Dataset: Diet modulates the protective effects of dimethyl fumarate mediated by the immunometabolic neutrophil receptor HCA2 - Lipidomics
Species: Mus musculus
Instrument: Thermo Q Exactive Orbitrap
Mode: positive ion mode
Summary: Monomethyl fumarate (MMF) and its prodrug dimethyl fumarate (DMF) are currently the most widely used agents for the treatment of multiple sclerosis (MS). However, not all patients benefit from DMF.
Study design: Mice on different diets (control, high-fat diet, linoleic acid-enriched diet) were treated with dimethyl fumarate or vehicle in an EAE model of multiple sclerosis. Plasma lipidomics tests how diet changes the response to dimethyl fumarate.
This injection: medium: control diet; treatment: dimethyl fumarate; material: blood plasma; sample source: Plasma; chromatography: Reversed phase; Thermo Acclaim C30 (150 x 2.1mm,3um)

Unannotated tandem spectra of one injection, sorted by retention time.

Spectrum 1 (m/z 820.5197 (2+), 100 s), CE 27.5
>50%: m/z 133.0857
10-50%: m/z 130.7542	142.8083	169.7919	201.0282	201.5336	256.1230	309.8791	427.2151	458.5512	458.8112	473.8862	1085.7499	1435.4951	1535.0480

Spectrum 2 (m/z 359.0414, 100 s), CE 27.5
>50%: m/z 359.0446
10-50%: m/z 91.9530	199.9913	204.0255	269.0492	287.0579	301.0393
<10%: m/z 240.2306	247.0948	255.0332	259.0955	299.0669	315.0561

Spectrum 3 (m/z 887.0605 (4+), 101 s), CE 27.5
>50%: m/z 291.0819	330.5224	387.8557	488.9237	1142.0248	1215.7233	1598.7566	2147.9878

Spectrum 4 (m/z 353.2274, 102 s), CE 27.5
>50%: m/z 353.2308
<10%: m/z 91.9541	110.9511	127.9569	183.9909	202.9763	257.0315	265.0486	309.0368	327.0475

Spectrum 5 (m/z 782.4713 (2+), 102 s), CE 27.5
>50%: m/z 133.0865
10-50%: m/z 133.0939	177.1124	188.3404	188.3568	200.4934	324.8482	504.2243	761.9597	1047.8988	1079.1324

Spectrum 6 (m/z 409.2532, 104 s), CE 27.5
>50%: m/z 409.2574
<10%: m/z 91.9498

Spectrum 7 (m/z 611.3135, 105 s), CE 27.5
>50%: m/z 611.3188
10-50%: m/z 89.0601	91.9528	133.0864	190.2417	373.4062	470.2482	489.2099	592.9031
<10%: m/z 75.8806	273.2823

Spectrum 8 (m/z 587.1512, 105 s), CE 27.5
>50%: m/z 587.1589
10-50%: m/z 91.9529
<10%: m/z 57.9018	79.9043	89.0600	91.9480	115.8950	266.1162

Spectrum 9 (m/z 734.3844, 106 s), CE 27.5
>50%: m/z 135.0809	191.1075	209.1178
10-50%: m/z 89.0600	91.9539	133.0864	138.0875	173.0968	180.9204	294.0106	297.1151	391.8669	523.9778

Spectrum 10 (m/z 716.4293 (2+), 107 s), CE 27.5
>50%: m/z 133.0865
10-50%: m/z 148.1500	177.1127	296.1258	316.9433	371.0014	415.9513	439.0680	780.3453	792.3353	839.2769	1020.6639	1165.5839

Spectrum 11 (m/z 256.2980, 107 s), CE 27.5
>50%: m/z 256.3006
<10%: m/z 60.0812	108.8659	209.0739

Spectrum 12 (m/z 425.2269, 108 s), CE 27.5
>50%: m/z 425.2318
10-50%: m/z 55.9038	91.9519	132.0147	199.0302	200.8056

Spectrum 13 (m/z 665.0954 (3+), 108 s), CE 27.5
>50%: m/z 184.0744	249.7711	256.5363	451.7711	591.6666	617.0898	912.0541	1124.0660	1196.6862	1281.7961	1282.0973	1674.8732

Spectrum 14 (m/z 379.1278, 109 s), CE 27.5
>50%: m/z 91.9489	91.9539	182.8088	309.1707

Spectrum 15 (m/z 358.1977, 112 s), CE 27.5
>50%: m/z 85.0286	317.0579
10-50%: m/z 85.9579	91.9489	188.1126	288.7755

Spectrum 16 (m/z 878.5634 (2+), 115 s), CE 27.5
>50%: m/z 133.0859	307.2650
10-50%: m/z 177.1119	191.1578	202.7244	213.6711	240.4503	262.2828	342.9351	542.0677	542.5753	552.4991	623.2567	738.5163

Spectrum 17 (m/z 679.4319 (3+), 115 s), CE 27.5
>50%: m/z 679.4418
<10%: m/z 149.5904	167.3608	169.6290	174.9809	176.0244	177.4055	178.4313	233.1277	291.3464	307.1292	312.6196	386.6553	472.0708	506.4958	1300.5734	1569.2064

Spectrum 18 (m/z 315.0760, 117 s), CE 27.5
>50%: m/z 315.0807
<10%: m/z 84.9753	91.9488	91.9542	138.0532	182.0427	239.0635	257.0757	259.1100

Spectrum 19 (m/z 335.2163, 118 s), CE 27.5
>50%: m/z 335.2201
<10%: m/z 91.9505

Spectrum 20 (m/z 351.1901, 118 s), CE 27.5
>50%: m/z 57.9283	75.9061	91.9500	91.9549	107.9331	111.8984	113.9667	270.1094

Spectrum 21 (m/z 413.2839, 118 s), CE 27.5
>50%: m/z 413.2885
<10%: m/z 50.0371	59.9404	68.9093	91.9486	91.9537	229.0230	280.7065	353.0279

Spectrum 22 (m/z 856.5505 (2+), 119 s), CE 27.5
>50%: m/z 133.0858
10-50%: m/z 121.7010	125.6564	144.4853	214.0400	307.2649	420.8077	427.7294	514.9130	1282.6567

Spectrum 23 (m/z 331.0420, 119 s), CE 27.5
>50%: m/z 91.9525	225.0556	243.0647	287.0561	305.0662
10-50%: m/z 179.1461

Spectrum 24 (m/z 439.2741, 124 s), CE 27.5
>50%: m/z 219.1750
10-50%: m/z 221.1114	439.2786

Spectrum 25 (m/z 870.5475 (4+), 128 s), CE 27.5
>50%: m/z 309.2801	410.4033	630.7491	837.6288	1087.6869	1630.1367	3102.5288	3475.1719
10-50%: m/z 243.1245	252.8771

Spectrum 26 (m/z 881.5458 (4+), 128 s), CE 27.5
>50%: m/z 304.7168	309.2809	347.4012	686.7271	2390.4121
10-50%: m/z 244.3914

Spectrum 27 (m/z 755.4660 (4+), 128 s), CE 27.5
>50%: m/z 755.4739
<10%: m/z 223.4745	614.5476	993.6989	1364.8583	1683.3881

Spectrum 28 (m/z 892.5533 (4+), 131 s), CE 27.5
>50%: m/z 283.1783	309.2807	528.7450	542.0703	724.0704	982.1268	1655.7942	2008.9104	2663.4624	2721.9062	3307.5037	3440.4175
10-50%: m/z 255.4521

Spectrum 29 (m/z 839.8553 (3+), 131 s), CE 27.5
>50%: m/z 175.0032	177.1127	470.9018	527.3293	528.1755	599.7178	872.2441	986.2023	2046.4907	2390.4985

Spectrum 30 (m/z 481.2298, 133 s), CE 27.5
>50%: m/z 146.9827	184.0742
10-50%: m/z 64.9124	91.9494	91.9545	104.1073	272.1624	351.4204	371.0951
